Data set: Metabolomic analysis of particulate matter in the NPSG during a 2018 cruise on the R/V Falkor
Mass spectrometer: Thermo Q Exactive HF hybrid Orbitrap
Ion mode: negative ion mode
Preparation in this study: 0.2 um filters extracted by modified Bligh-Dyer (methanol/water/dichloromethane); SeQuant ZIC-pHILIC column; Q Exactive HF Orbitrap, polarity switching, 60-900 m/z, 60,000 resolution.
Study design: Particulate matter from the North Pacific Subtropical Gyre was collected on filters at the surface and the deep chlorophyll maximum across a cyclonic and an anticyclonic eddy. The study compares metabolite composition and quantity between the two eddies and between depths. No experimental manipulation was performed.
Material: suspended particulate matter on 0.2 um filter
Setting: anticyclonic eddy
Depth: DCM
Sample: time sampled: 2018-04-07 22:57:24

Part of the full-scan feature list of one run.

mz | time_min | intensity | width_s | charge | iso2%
121.040 | 11.20 | 1.7e5 | 4 | - | -
146.071 | 11.20 | 1.4e5 | 19 | - | -
144.056 | 11.20 | 1.3e5 | 4 | - | -
61.009 | 11.22 | 1.7e5 | 32 | - | -
152.035 | 11.22 | 1.0e5 | 13 | - | -
60.967 | 11.23 | 5.4e5 | 6 | - | -
138.019 | 11.23 | 7.7e4 | 11 | - | -
60.967 | 11.25 | 5.9e5 | 6 | - | -
191.975 | 11.25 | 1.3e5 | 24 | - | -
60.870 | 11.26 | 5.8e5 | 22 | - | -
80.964 | 11.26 | 4.0e5 | 45 | - | -
135.944 | 11.28 | 1.1e5 | 23 | - | -
113.060 | 11.29 | 9.9e4 | 8 | - | -
121.043 | 11.32 | 6.0e5 | 4 | - | -
105.045 | 11.34 | 5.5e5 | 10 | - | -
120.056 | 11.34 | 4.8e5 | 6 | - | -
157.051 | 11.34 | 4.0e5 | 6 | - | -
73.028 | 11.34 | 4.0e5 | 43 | - | -
92.024 | 11.34 | 3.2e5 | 6 | - | -
171.067 | 11.34 | 3.1e5 | 11 | - | -
177.040 | 11.34 | 2.7e5 | 88 | - | -
162.066 | 11.34 | 2.6e5 | 11 | - | -
147.067 | 11.34 | 2.3e5 | 8 | - | -
149.046 | 11.34 | 2.0e5 | 7 | - | -
60.974 | 11.34 | 1.5e5 | 23 | - | -
137.035 | 11.34 | 1.3e5 | 9 | - | -
108.019 | 11.34 | 1.2e5 | 7 | - | -
163.062 | 11.35 | 3.2e5 | 6 | - | -
138.066 | 11.35 | 1.7e5 | 13 | - | -
144.056 | 11.35 | 1.5e5 | 8 | - | -
80.011 | 11.35 | 1.3e5 | 16 | - | -
198.078 | 11.35 | 1.1e5 | 7 | - | -
155.070 | 11.35 | 1.1e5 | 33 | - | -
317.161 | 11.35 | 9.5e4 | 11 | - | -
171.102 | 11.35 | 8.6e4 | 9 | - | -
105.959 | 11.37 | 2.3e5 | 19 | - | -
132.867 | 11.37 | 8.6e4 | 10 | - | -
95.024 | 11.38 | 1.7e5 | 37 | - | -
74.024 | 11.38 | 1.5e5 | 41 | - | -
157.015 | 11.38 | 1.3e5 | 25 | - | -
190.073 | 11.38 | 9.7e4 | 15 | - | -
198.955 | 11.38 | 9.6e4 | 17 | - | -
77.053 | 11.40 | 2.3e5 | 8 | - | -
168.004 | 11.40 | 9.0e4 | 7 | - | -
283.264 | 11.45 | 3.6e5 | 208 | - | -
192.972 | 11.45 | 1.5e5 | 114 | - | -
133.984 | 11.48 | 3.1e5 | 29 | - | -
61.011 | 11.48 | 1.4e5 | 5 | - | -
148.051 | 11.51 | 4.8e5 | 8 | - | -
65.013 | 11.51 | 4.7e5 | 6 | - | -
68.013 | 11.51 | 4.2e5 | 10 | - | -
122.035 | 11.51 | 3.8e5 | 6 | - | -
82.040 | 11.51 | 3.4e5 | 8 | - | -
123.055 | 11.51 | 3.0e5 | 6 | - | -
65.997 | 11.51 | 2.8e5 | 18 | - | -
135.970 | 11.51 | 2.8e5 | 46 | - | -
133.051 | 11.51 | 2.7e5 | 26 | - | -
66.009 | 11.51 | 2.7e5 | 8 | - | -
227.328 | 11.51 | 1.9e5 | 18 | - | -
90.009 | 11.51 | 1.7e5 | 19 | - | -
84.008 | 11.51 | 1.6e5 | 110 | - | -
125.035 | 11.51 | 1.6e5 | 14 | - | -
97.040 | 11.51 | 1.5e5 | 12 | - | -
99.019 | 11.51 | 9.7e4 | 8 | - | -
60.870 | 11.52 | 4.6e5 | 14 | - | -
136.051 | 11.52 | 3.6e5 | 8 | - | -
171.015 | 11.52 | 3.3e5 | 12 | - | -
82.029 | 11.52 | 3.1e5 | 7 | - | -
124.051 | 11.52 | 2.1e5 | 15 | - | -
111.019 | 11.52 | 8.0e4 | 6 | - | -
61.010 | 11.54 | 1.8e5 | 19 | - | -
60.979 | 11.54 | 1.7e5 | 21 | - | -
64.000 | 11.54 | 1.2e5 | 20 | - | -
333.156 | 11.55 | 9.8e4 | 15 | - | -
98.966 | 11.57 | 5.7e5 | 41 | - | -
101.023 | 11.57 | 1.7e5 | 85 | - | -
155.999 | 11.57 | 1.1e5 | 8 | - | -
273.135 | 11.58 | 1.3e5 | 18 | - | -
97.065 | 11.58 | 1.3e5 | 23 | - | -
168.004 | 11.58 | 1.1e5 | 6 | - | -
136.076 | 11.58 | 1.1e5 | 22 | - | -
96.911 | 11.58 | 9.1e4 | 5 | - | -
190.974 | 11.60 | 3.4e5 | 199 | - | -
149.994 | 11.60 | 1.4e5 | 36 | - | -
127.896 | 11.61 | 1.0e5 | 11 | - | -
145.013 | 11.61 | 9.7e4 | 9 | - | -
134.981 | 11.63 | 2.9e5 | 158 | - | -
198.956 | 11.63 | 1.4e5 | 21 | - | -
171.102 | 11.63 | 1.1e5 | 6 | - | -
201.113 | 11.63 | 8.8e4 | 16 | - | -
61.005 | 11.65 | 1.6e5 | 19 | - | -
213.073 | 11.65 | 9.6e4 | 37 | - | -
317.161 | 11.65 | 7.1e4 | 13 | - | -
131.035 | 11.66 | 2.9e5 | 5 | - | -
227.324 | 11.66 | 1.7e5 | 26 | - | -
133.040 | 11.66 | 1.2e5 | 21 | - | -
80.011 | 11.66 | 1.1e5 | 15 | - | -
116.927 | 11.66 | 9.3e4 | 5 | - | -
202.073 | 11.66 | 9.3e4 | 7 | - | -
138.019 | 11.66 | 6.7e4 | 10 | - | -
107.043 | 11.68 | 1.9e5 | 10 | - | -
128.034 | 11.68 | 1.1e5 | 5 | - | -
119.024 | 11.68 | 9.5e4 | 6 | - | -
113.060 | 11.68 | 8.8e4 | 11 | - | -
258.944 | 11.72 | 6.5e4 | 8 | - | -
198.078 | 11.74 | 1.2e5 | 6 | - | -
94.913 | 11.74 | 9.2e4 | 8 | - | -
140.965 | 11.75 | 3.3e5 | 127 | - | -
61.027 | 11.75 | 2.6e5 | 41 | - | -
60.957 | 11.75 | 1.8e5 | 8 | - | -
108.019 | 11.75 | 1.5e5 | 8 | - | -
99.019 | 11.75 | 1.3e5 | 11 | - | -
100.039 | 11.75 | 1.1e5 | 11 | - | -
155.999 | 11.75 | 1.0e5 | 12 | - | -
227.327 | 11.77 | 1.9e5 | 15 | - | -
256.947 | 11.77 | 1.7e5 | 85 | - | -
60.869 | 11.78 | 4.5e5 | 8 | - | -
86.024 | 11.78 | 3.0e5 | 18 | - | -
213.149 | 11.78 | 1.6e5 | 105 | - | -
114.019 | 11.78 | 1.6e5 | 109 | - | -
137.035 | 11.78 | 1.2e5 | 8 | - | -
133.013 | 11.78 | 7.3e4 | 5 | - | -
249.970 | 11.80 | 1.6e5 | 103 | - | -
243.124 | 11.80 | 1.3e5 | 52 | - | -
156.942 | 11.83 | 1.3e5 | 19 | - | -
255.233 | 11.91 | 4.0e5 | 220 | - | -
245.103 | 11.92 | 1.2e5 | 30 | - | -
155.070 | 11.92 | 1.1e5 | 19 | - | -
60.979 | 11.95 | 2.2e5 | 6 | - | -
180.957 | 11.95 | 1.4e5 | 99 | - | -
103.039 | 11.95 | 1.0e5 | 13 | - | -
187.097 | 11.95 | 7.6e4 | 6 | - | -
90.009 | 11.97 | 1.2e5 | 10 | - | -
68.013 | 11.98 | 3.9e5 | 5 | - | -
173.008 | 11.98 | 2.2e5 | 22 | - | -
227.324 | 11.98 | 1.8e5 | 43 | - | -
149.046 | 11.98 | 1.5e5 | 11 | - | -
80.011 | 11.98 | 1.1e5 | 20 | - | -
65.997 | 12.00 | 2.5e5 | 24 | - | -
121.040 | 12.00 | 1.6e5 | 5 | - | -
74.024 | 12.00 | 1.5e5 | 6 | - | -
125.035 | 12.00 | 1.4e5 | 28 | - | -
165.019 | 12.03 | 5.3e5 | 18 | - | -
61.009 | 12.03 | 1.6e5 | 23 | - | -
89.023 | 12.05 | 1.3e5 | 44 | - | -
237.124 | 12.05 | 9.4e4 | 17 | - | -
198.078 | 12.06 | 1.3e5 | 10 | - | -
60.974 | 12.08 | 1.8e5 | 32 | - | -
191.975 | 12.11 | 1.4e5 | 53 | - | -
156.942 | 12.11 | 1.2e5 | 25 | - | -
94.913 | 12.11 | 1.0e5 | 5 | - | -
213.073 | 12.11 | 9.2e4 | 7 | - | -
177.040 | 12.12 | 1.2e5 | 29 | - | -
136.076 | 12.12 | 8.8e4 | 7 | - | -
214.070 | 12.14 | 5.2e5 | 210 | - | -
61.009 | 12.14 | 1.6e5 | 35 | - | -
171.138 | 12.14 | 9.3e4 | 8 | - | -
133.013 | 12.15 | 3.7e5 | 14 | - | -
60.974 | 12.15 | 1.7e5 | 32 | - | -
101.034 | 12.17 | 1.3e5 | 13 | - | -
148.961 | 12.18 | 2.7e5 | 98 | - | -
124.051 | 12.20 | 2.3e5 | 24 | - | -
125.899 | 12.20 | 1.6e5 | 9 | - | -
155.999 | 12.20 | 1.3e5 | 22 | - | -
133.059 | 12.20 | 9.5e4 | 10 | - | -
172.976 | 12.21 | 2.1e5 | 52 | - | -
60.957 | 12.23 | 2.7e5 | 16 | - | -
96.911 | 12.23 | 1.1e5 | 6 | - | -
187.097 | 12.23 | 9.6e4 | 18 | - | -
231.087 | 12.25 | 1.4e5 | 47 | - | -
137.035 | 12.26 | 1.6e5 | 12 | - | -
256.236 | 12.26 | 7.7e4 | 6 | - | -
60.869 | 12.28 | 6.0e5 | 15 | - | -
92.024 | 12.28 | 5.9e5 | 8 | - | -
120.056 | 12.28 | 5.8e5 | 4 | - | -
131.035 | 12.28 | 4.9e5 | 5 | - | -
134.035 | 12.28 | 4.6e5 | 8 | - | -
121.051 | 12.28 | 4.5e5 | 8 | - | -
123.055 | 12.28 | 4.3e5 | 5 | - | -
110.035 | 12.28 | 4.2e5 | 4 | - | -
81.045 | 12.28 | 4.0e5 | 5 | - | -
159.066 | 12.28 | 3.9e5 | 8 | - | -
82.040 | 12.28 | 3.2e5 | 8 | - | -
107.043 | 12.28 | 2.9e5 | 16 | - | -
74.024 | 12.28 | 1.4e5 | 23 | - | -
116.024 | 12.28 | 1.3e5 | 21 | - | -
146.035 | 12.28 | 1.3e5 | 10 | - | -
217.108 | 12.29 | 1.3e5 | 16 | - | -
198.956 | 12.29 | 9.3e4 | 25 | - | -
61.036 | 12.31 | 2.6e5 | 126 | - | -
238.949 | 12.31 | 1.3e5 | 65 | - | -
61.017 | 12.34 | 3.4e5 | 10 | - | -
273.135 | 12.34 | 1.5e5 | 61 | - | -
171.102 | 12.34 | 1.0e5 | 6 | - | -
110.043 | 12.34 | 8.3e4 | 8 | - | -
130.040 | 12.39 | 6.0e5 | 5 | - | -
148.051 | 12.39 | 5.5e5 | 7 | - | -
157.051 | 12.39 | 5.5e5 | 4 | - | -
171.067 | 12.39 | 5.3e5 | 4 | - | -
122.035 | 12.39 | 5.3e5 | 7 | - | -
134.035 | 12.39 | 5.1e5 | 6 | - | -
136.051 | 12.39 | 5.0e5 | 4 | - | -
163.062 | 12.39 | 4.8e5 | 6 | - | -
65.013 | 12.39 | 4.6e5 | 20 | - | -
133.051 | 12.39 | 4.5e5 | 7 | - | -
175.061 | 12.39 | 4.2e5 | 5 | - | -
150.066 | 12.39 | 4.1e5 | 6 | - | -
162.066 | 12.39 | 3.1e5 | 8 | - | -
121.040 | 12.39 | 2.9e5 | 10 | - | -
189.078 | 12.39 | 2.7e5 | 12 | - | -
95.024 | 12.39 | 2.7e5 | 16 | - | -
110.035 | 12.39 | 2.6e5 | 7 | - | -
93.008 | 12.39 | 2.4e5 | 10 | - | -
177.077 | 12.39 | 2.3e5 | 6 | - | -
160.051 | 12.39 | 2.2e5 | 7 | - | -
198.078 | 12.39 | 2.0e5 | 14 | - | -
125.035 | 12.39 | 2.0e5 | 18 | - | -
146.071 | 12.39 | 1.9e5 | 6 | - | -
173.082 | 12.39 | 1.9e5 | 44 | - | -
144.056 | 12.39 | 1.8e5 | 13 | - | -
190.073 | 12.39 | 1.7e5 | 8 | - | -
99.019 | 12.39 | 1.6e5 | 12 | - | -
134.071 | 12.39 | 8.4e4 | 8 | - | -
68.013 | 12.40 | 5.0e5 | 7 | - | -
82.029 | 12.40 | 4.2e5 | 4 | - | -
186.078 | 12.40 | 3.1e5 | 7 | - | -
138.066 | 12.40 | 2.6e5 | 30 | - | -
215.092 | 12.40 | 2.0e5 | 10 | - | -
97.065 | 12.40 | 1.3e5 | 32 | - | -
61.008 | 12.43 | 1.8e5 | 39 | - | -
128.034 | 12.43 | 9.7e4 | 10 | - | -
189.040 | 12.43 | 6.4e4 | 7 | - | -
116.927 | 12.45 | 1.0e5 | 18 | - | -
61.998 | 12.46 | 1.7e5 | 6 | - | -
243.124 | 12.46 | 9.4e4 | 6 | - | -
80.011 | 12.48 | 1.5e5 | 20 | - | -
206.952 | 12.51 | 1.7e5 | 113 | - | -
101.034 | 12.51 | 1.5e5 | 20 | - | -
89.023 | 12.51 | 1.2e5 | 41 | - | -
149.994 | 12.53 | 1.1e5 | 39 | - | -
333.156 | 12.53 | 1.0e5 | 12 | - | -
61.027 | 12.54 | 2.7e5 | 25 | - | -
187.097 | 12.54 | 1.2e5 | 11 | - | -
157.015 | 12.54 | 1.2e5 | 17 | - | -
171.138 | 12.56 | 8.6e4 | 9 | - | -
135.944 | 12.57 | 1.5e5 | 64 | - | -
155.070 | 12.57 | 1.1e5 | 5 | - | -
137.035 | 12.60 | 1.1e5 | 20 | - | -
245.103 | 12.60 | 8.2e4 | 17 | - | -
61.004 | 12.62 | 2.5e5 | 16 | - | -
92.024 | 12.63 | 4.7e5 | 5 | - | -
98.024 | 12.63 | 1.8e5 | 18 | - | -
111.019 | 12.63 | 9.0e4 | 16 | - | -
149.008 | 12.63 | 7.1e4 | 4 | - | -
122.035 | 12.65 | 2.8e5 | 9 | - | -
66.009 | 12.65 | 2.1e5 | 7 | - | -
147.067 | 12.65 | 2.0e5 | 19 | - | -
125.035 | 12.65 | 9.5e4 | 16 | - | -
219.175 | 12.67 | 3.8e5 | 128 | - | -
191.975 | 12.67 | 1.5e5 | 18 | - | -
198.955 | 12.68 | 9.3e4 | 6 | - | -
116.933 | 12.71 | 2.0e5 | 18 | - | -
160.051 | 12.71 | 1.6e5 | 14 | - | -
201.077 | 12.71 | 1.5e5 | 74 | - | -
116.024 | 12.71 | 1.0e5 | 18 | - | -
118.040 | 12.73 | 3.8e5 | 9 | - | -
90.009 | 12.73 | 2.2e5 | 18 | - | -
146.071 | 12.73 | 1.8e5 | 18 | - | -
133.040 | 12.73 | 1.4e5 | 10 | - | -
149.994 | 12.73 | 1.4e5 | 16 | - | -
102.988 | 12.73 | 1.0e5 | 27 | - | -
61.027 | 12.74 | 2.4e5 | 18 | - | -
155.070 | 12.74 | 1.2e5 | 7 | - | -
60.974 | 12.77 | 1.3e5 | 17 | - | -
150.066 | 12.79 | 3.2e5 | 4 | - | -
198.078 | 12.79 | 1.6e5 | 11 | - | -
243.124 | 12.79 | 1.3e5 | 18 | - | -
100.039 | 12.79 | 9.5e4 | 5 | - | -
116.927 | 12.80 | 9.4e4 | 16 | - | -
61.009 | 12.82 | 1.4e5 | 22 | - | -
113.060 | 12.82 | 9.3e4 | 8 | - | -
65.013 | 12.83 | 4.1e5 | 11 | - | -
75.008 | 12.83 | 2.1e5 | 8 | - | -
108.019 | 12.83 | 1.6e5 | 19 | - | -
206.952 | 12.83 | 1.5e5 | 10 | - | -
99.019 | 12.83 | 1.4e5 | 9 | - | -
187.062 | 12.83 | 1.2e5 | 24 | - | -
91.021 | 12.85 | 2.2e5 | 50 | - | -
101.023 | 12.85 | 1.4e5 | 27 | - | -
145.051 | 12.87 | 4.5e5 | 7 | - | -
185.082 | 12.87 | 1.6e5 | 26 | - | -
231.087 | 12.87 | 1.1e5 | 16 | - | -
61.003 | 12.88 | 1.8e5 | 5 | - | -
98.966 | 12.90 | 2.6e5 | 4 | - | -
176.932 | 12.90 | 1.6e5 | 12 | - | -
187.097 | 12.90 | 1.1e5 | 16 | - | -
149.008 | 12.91 | 2.0e5 | 13 | - | -
138.937 | 12.96 | 5.7e5 | 8 | - | -
123.901 | 12.96 | 4.2e5 | 93 | - | -
60.947 | 12.99 | 2.7e5 | 17 | - | -
97.047 | 13.06 | 4.8e5 | 25 | - | -
332.838 | 13.06 | 4.3e5 | 26 | - | -
198.918 | 13.08 | 4.6e5 | 25 | - | -
198.927 | 13.10 | 4.4e5 | 25 | - | -
178.912 | 13.10 | 3.5e5 | 9 | - | -
61.027 | 13.10 | 2.8e5 | 19 | - | -
532.769 | 13.11 | 4.7e5 | 19 | - | -
505.857 | 13.13 | 5.9e5 | 17 | - | -
390.862 | 13.13 | 5.5e5 | 18 | - | -
294.891 | 13.13 | 4.0e5 | 18 | - | -
318.857 | 13.14 | 5.8e5 | 20 | - | -
414.829 | 13.16 | 5.1e5 | 25 | - | -
98.966 | 13.17 | 5.7e5 | 71 | - | -
625.793 | 13.17 | 5.3e5 | 10 | - | -
407.889 | 13.17 | 5.2e5 | 17 | - | -
620.851 | 13.17 | 5.1e5 | 10 | - | -
510.799 | 13.19 | 5.2e5 | 23 | - | -
97.030 | 13.20 | 5.5e5 | 7 | - | -
195.629 | 13.20 | 3.4e5 | 6 | - | -
227.326 | 13.23 | 4.8e5 | 7 | - | -
194.229 | 13.23 | 2.3e5 | 14 | - | -
154.905 | 13.28 | 2.7e5 | 27 | - | -
527.825 | 13.28 | 2.1e5 | 7 | - | -
157.123 | 13.30 | 2.4e5 | 8 | - | -
255.233 | 13.31 | 4.1e5 | 131 | - | -
283.264 | 13.34 | 3.3e5 | 17 | - | -
87.044 | 13.34 | 2.9e5 | 22 | - | -
61.998 | 13.34 | 1.7e5 | 8 | - | -
218.905 | 13.36 | 4.9e5 | 36 | - | -
61.027 | 13.39 | 2.6e5 | 26 | - | -
316.871 | 13.39 | 2.2e5 | 5 | - | -
68.013 | 13.40 | 4.9e5 | 5 | - | -
434.814 | 13.42 | 4.9e5 | 46 | - | -
114.935 | 13.43 | 3.2e5 | 65 | - | -
96.995 | 13.43 | 2.3e5 | 5 | - | -
227.326 | 13.45 | 3.0e5 | 15 | - | -
60.870 | 13.48 | 5.9e5 | 12 | - | -
60.947 | 13.48 | 2.9e5 | 58 | - | -
217.897 | 13.51 | 5.5e5 | 46 | - | -
198.927 | 13.51 | 2.7e5 | 11 | - | -
138.937 | 13.53 | 5.7e5 | 35 | - | -
143.107 | 13.53 | 2.0e5 | 24 | - | -
346.872 | 13.56 | 2.6e5 | 6 | - | -
103.998 | 13.56 | 2.2e5 | 19 | - | -
316.870 | 13.56 | 1.3e5 | 6 | - | -
60.957 | 13.57 | 2.9e5 | 49 | - | -
73.028 | 13.57 | 2.7e5 | 158 | - | -
99.044 | 13.61 | 2.3e5 | 18 | - | -
60.974 | 13.61 | 1.8e5 | 20 | - | -
76.969 | 13.62 | 3.0e5 | 104 | - | -
61.009 | 13.62 | 1.6e5 | 13 | - | -
236.884 | 13.65 | 2.5e5 | 24 | - | -
101.060 | 13.65 | 1.9e5 | 44 | - | -
61.036 | 13.68 | 2.5e5 | 58 | - | -
97.010 | 13.70 | 2.2e5 | 10 | - | -
148.051 | 13.71 | 5.9e5 | 8 | - | -
107.024 | 13.71 | 3.8e5 | 15 | - | -
131.035 | 13.71 | 3.5e5 | 6 | - | -
61.027 | 13.71 | 2.8e5 | 23 | - | -
115.039 | 13.71 | 2.6e5 | 26 | - | -
108.019 | 13.71 | 2.5e5 | 8 | - | -
125.035 | 13.71 | 2.2e5 | 8 | - | -
74.024 | 13.71 | 1.8e5 | 7 | - | -
97.040 | 13.71 | 1.7e5 | 13 | - | -
125.899 | 13.71 | 1.5e5 | 59 | - | -
60.870 | 13.73 | 5.8e5 | 11 | - | -
61.009 | 13.73 | 2.1e5 | 26 | - | -
213.149 | 13.73 | 1.5e5 | 15 | - | -
238.879 | 13.73 | 1.4e5 | 27 | - | -
60.979 | 13.76 | 1.2e5 | 11 | - | -
61.005 | 13.76 | 1.2e5 | 7 | - | -
213.073 | 13.76 | 1.0e5 | 11 | - | -
129.091 | 13.76 | 9.9e4 | 7 | - | -
254.894 | 13.78 | 1.6e5 | 12 | - | -
84.008 | 13.78 | 1.4e5 | 76 | - | -
120.937 | 13.78 | 1.2e5 | 8 | - | -
89.023 | 13.79 | 1.6e5 | 39 | - | -
147.029 | 13.81 | 1.7e5 | 74 | - | -
88.987 | 13.82 | 5.2e5 | 43 | - | -
115.075 | 13.84 | 3.3e5 | 242 | - | -
149.994 | 13.84 | 1.1e5 | 8 | - | -
107.043 | 13.85 | 3.4e5 | 12 | - | -
105.959 | 13.85 | 1.9e5 | 34 | - | -
66.009 | 13.87 | 4.2e5 | 14 | - | -
122.035 | 13.87 | 3.6e5 | 5 | - | -
175.062 | 13.87 | 3.2e5 | 5 | - | -
65.997 | 13.87 | 3.1e5 | 11 | - | -
98.024 | 13.87 | 2.6e5 | 11 | - | -
74.024 | 13.87 | 2.0e5 | 20 | - | -
125.035 | 13.87 | 1.9e5 | 7 | - | -
149.008 | 13.87 | 1.7e5 | 17 | - | -
114.019 | 13.87 | 1.6e5 | 24 | - | -
289.130 | 13.87 | 1.4e5 | 22 | - | -
69.008 | 13.87 | 1.2e5 | 7 | - | -
60.974 | 13.90 | 1.8e5 | 22 | - | -
129.018 | 13.90 | 1.8e5 | 49 | - | -
196.885 | 13.90 | 1.5e5 | 18 | - | -
101.023 | 13.90 | 1.4e5 | 39 | - | -
137.035 | 13.90 | 1.3e5 | 18 | - | -
155.071 | 13.90 | 8.9e4 | 9 | - | -
